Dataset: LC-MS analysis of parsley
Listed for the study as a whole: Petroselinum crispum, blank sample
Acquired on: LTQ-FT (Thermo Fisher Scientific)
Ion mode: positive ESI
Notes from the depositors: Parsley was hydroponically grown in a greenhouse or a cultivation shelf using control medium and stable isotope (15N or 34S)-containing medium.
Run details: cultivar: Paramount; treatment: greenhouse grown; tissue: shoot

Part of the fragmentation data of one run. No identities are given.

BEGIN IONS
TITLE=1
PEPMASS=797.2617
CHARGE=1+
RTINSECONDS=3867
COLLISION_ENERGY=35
271.052 999
313.096 68
621.009 43
647.131 80
665.225 265
753.076 76
END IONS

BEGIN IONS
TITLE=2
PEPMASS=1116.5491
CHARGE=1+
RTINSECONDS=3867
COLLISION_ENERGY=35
671.551 29
703.382 71
774.575 25
792.306 604
816.371 36
834.446 32
900.410 60
918.363 74
936.425 31
954.318 999
1080.375 58
1098.147 26
END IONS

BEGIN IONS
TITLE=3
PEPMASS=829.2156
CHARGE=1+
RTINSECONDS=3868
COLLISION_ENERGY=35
286.080 81
301.092 999
END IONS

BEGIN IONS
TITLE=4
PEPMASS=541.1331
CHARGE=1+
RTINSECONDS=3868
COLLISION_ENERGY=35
187.026 132
211.112 244
213.124 150
226.946 77
228.917 181
231.016 999
239.112 76
247.122 81
255.104 337
272.988 217
291.106 80
315.068 71
358.956 309
377.028 539
397.379 68
480.836 189
522.551 129
523.466 263
END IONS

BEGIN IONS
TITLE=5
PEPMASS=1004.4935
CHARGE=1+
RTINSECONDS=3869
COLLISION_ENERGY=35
680.731 22
713.149 57
767.221 28
839.556 27
842.376 98
875.244 32
921.477 40
960.444 37
972.965 50
986.274 999
END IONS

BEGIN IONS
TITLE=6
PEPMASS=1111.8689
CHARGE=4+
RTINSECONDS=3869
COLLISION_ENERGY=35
534.345 95
583.221 92
591.717 55
596.568 57
648.440 91
681.174 80
704.925 269
845.430 74
1012.634 251
1050.350 54
1093.785 60
1179.398 93
1295.749 52
1363.886 234
1409.123 150
1486.337 70
1518.224 999
1518.832 215
END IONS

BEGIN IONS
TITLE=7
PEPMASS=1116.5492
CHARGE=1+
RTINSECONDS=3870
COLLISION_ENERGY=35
671.589 30
703.516 28
704.435 49
775.389 39
792.633 232
793.457 584
817.419 25
835.393 23
883.473 29
901.291 33
919.588 70
937.494 67
954.676 360
955.503 999
997.398 33
1063.467 44
1081.473 43
1099.423 29
END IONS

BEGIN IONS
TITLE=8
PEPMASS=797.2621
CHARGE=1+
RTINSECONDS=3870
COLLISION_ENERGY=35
271.076 999
272.141 579
297.053 26
313.038 63
433.418 28
445.314 25
508.910 45
519.172 23
565.998 41
621.491 32
622.252 34
629.514 24
648.267 76
666.096 390
666.858 41
698.342 38
754.062 111
780.104 74
END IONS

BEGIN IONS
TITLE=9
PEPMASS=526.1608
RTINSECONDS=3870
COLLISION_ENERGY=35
295.203 119
327.180 115
345.938 135
353.290 114
358.260 149
360.192 240
368.686 129
371.050 143
385.132 314
389.356 207
408.053 172
434.889 220
444.233 136
453.056 162
475.259 158
495.292 158
502.317 232
508.274 999
END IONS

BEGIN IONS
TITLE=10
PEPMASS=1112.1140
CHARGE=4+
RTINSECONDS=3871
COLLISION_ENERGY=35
591.897 27
639.447 28
640.094 28
648.408 118
696.036 84
696.678 20
704.796 168
705.613 23
737.094 28
943.694 20
1012.648 245
1051.113 21
1182.513 31
1296.023 25
1363.759 89
1408.748 119
1518.551 999
1575.206 93
END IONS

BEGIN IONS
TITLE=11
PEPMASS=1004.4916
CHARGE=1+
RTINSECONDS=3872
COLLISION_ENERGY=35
308.239 45
349.327 35
446.208 34
598.361 49
627.008 60
645.531 72
695.692 171
701.331 47
713.461 65
733.972 39
767.359 125
772.823 64
804.653 45
824.348 40
842.189 126
842.807 38
986.153 999
987.058 46
END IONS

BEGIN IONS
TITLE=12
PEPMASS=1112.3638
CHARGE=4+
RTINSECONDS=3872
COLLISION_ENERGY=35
591.894 35
648.463 202
673.067 33
704.977 459
859.569 117
1012.740 329
1050.787 39
1224.430 33
1364.061 151
1364.790 32
1408.621 93
1409.780 48
1518.167 402
1518.944 999
1520.210 46
1550.857 44
1574.855 51
1575.455 49
END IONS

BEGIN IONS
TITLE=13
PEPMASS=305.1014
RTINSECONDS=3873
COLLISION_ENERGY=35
202.983 999
END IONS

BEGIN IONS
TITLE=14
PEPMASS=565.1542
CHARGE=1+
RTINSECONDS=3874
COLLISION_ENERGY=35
271.039 999
403.188 27
433.016 443
546.481 21
END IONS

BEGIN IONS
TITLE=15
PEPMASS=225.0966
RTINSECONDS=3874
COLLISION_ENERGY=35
100.101 36
104.992 76
122.989 82
133.059 45
147.029 87
149.133 45
163.206 43
165.021 164
167.033 35
179.099 132
182.946 110
183.954 294
189.123 161
196.242 41
197.094 82
207.004 999
208.068 128
209.012 467
END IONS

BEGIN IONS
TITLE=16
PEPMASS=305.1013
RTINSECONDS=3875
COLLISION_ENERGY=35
202.985 999
END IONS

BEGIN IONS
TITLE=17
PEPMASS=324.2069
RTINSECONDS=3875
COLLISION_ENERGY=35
212.115 33
268.132 999
END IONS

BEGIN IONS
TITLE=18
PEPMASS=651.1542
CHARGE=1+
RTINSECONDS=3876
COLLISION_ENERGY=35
271.072 999
403.185 22
433.075 52
475.202 34
519.166 601
565.110 51
END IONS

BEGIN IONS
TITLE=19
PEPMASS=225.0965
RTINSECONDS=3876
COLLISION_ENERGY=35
104.895 60
108.971 69
137.082 51
139.043 36
147.033 71
163.063 59
165.095 135
167.136 37
169.136 53
179.102 185
182.956 156
183.936 374
189.055 177
192.871 37
197.048 92
207.103 999
208.176 149
209.081 309
END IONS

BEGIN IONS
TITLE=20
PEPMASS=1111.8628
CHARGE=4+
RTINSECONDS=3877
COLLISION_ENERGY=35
592.303 50
648.699 118
696.184 59
705.183 326
705.855 58
859.656 39
860.679 34
983.194 31
1012.919 124
1050.797 43
1363.593 37
1364.494 131
1408.819 58
1409.877 53
1518.261 165
1518.964 999
1519.750 238
1575.607 49
END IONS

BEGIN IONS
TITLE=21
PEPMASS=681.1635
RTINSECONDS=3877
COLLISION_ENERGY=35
286.115 72
301.089 999
343.018 24
453.274 22
463.107 35
504.970 35
533.464 22
549.120 497
595.168 79
637.111 20
662.481 35
663.408 30
END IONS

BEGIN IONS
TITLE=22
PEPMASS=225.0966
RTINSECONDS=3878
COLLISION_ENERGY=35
104.883 37
123.074 37
137.008 52
147.091 89
148.986 37
163.024 36
165.072 83
167.121 35
168.989 30
179.008 86
182.972 97
183.952 387
188.960 99
193.058 69
196.973 111
207.113 999
208.117 113
209.017 352
END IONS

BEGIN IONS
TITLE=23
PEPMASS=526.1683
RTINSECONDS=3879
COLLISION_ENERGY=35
186.033 145
334.344 138
379.347 199
381.058 108
393.757 175
397.138 132
411.225 177
431.033 142
437.824 111
456.330 119
464.297 194
480.238 189
481.845 150
490.404 433
494.111 128
503.510 325
508.066 999
509.034 146
END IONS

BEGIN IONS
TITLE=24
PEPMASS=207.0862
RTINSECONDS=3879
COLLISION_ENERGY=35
68.945 58
88.925 211
98.991 37
110.985 102
122.968 38
128.914 246
133.093 489
144.951 362
146.847 245
149.056 68
151.015 999
161.079 58
165.005 44
171.010 40
176.118 137
177.037 80
179.070 81
188.996 989
END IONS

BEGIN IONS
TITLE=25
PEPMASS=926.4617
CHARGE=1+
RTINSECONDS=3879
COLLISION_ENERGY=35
643.333 67
675.445 145
746.400 86
764.316 999
806.394 20
854.468 25
872.515 59
890.282 59
901.137 37
END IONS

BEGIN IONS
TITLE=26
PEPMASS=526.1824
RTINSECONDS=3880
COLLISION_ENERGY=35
184.105 368
271.039 579
376.348 543
391.316 358
392.415 466
437.084 443
448.840 568
465.298 637
467.173 337
468.252 686
469.372 349
480.259 444
481.365 376
482.246 599
490.311 872
498.598 464
508.091 999
508.958 389
END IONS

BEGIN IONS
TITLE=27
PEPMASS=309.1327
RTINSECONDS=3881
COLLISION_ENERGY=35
119.069 140
126.992 72
147.046 48
169.124 36
185.154 56
199.144 74
201.130 37
203.132 158
211.118 91
213.143 266
217.109 114
227.101 62
229.121 999
245.057 210
255.010 45
263.167 36
273.102 81
291.139 202
END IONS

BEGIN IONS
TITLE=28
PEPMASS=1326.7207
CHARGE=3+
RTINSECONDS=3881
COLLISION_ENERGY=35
624.012 145
771.294 154
1036.092 160
1118.873 92
1167.346 95
1201.408 103
1356.262 303
1356.968 413
1369.838 175
1406.060 446
1419.692 90
1462.244 567
1462.869 732
1476.359 171
1603.771 545
1604.474 999
1617.535 401
1618.217 95
END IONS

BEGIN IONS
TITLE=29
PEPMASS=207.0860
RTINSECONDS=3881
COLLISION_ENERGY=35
68.888 40
82.911 33
88.956 181
98.948 30
111.033 91
122.876 47
128.967 300
133.057 449
144.957 290
146.945 227
148.964 58
150.970 909
161.025 45
165.105 26
176.023 152
177.044 55
179.169 58
189.013 999
END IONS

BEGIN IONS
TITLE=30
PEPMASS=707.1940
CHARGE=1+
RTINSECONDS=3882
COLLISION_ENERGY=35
359.694 330
395.676 608
398.117 417
510.260 392
519.299 800
531.449 999
555.832 430
575.225 632
599.243 346
632.909 823
644.737 404
649.324 545
651.933 329
653.363 683
665.109 354
671.565 341
688.360 505
689.436 869
END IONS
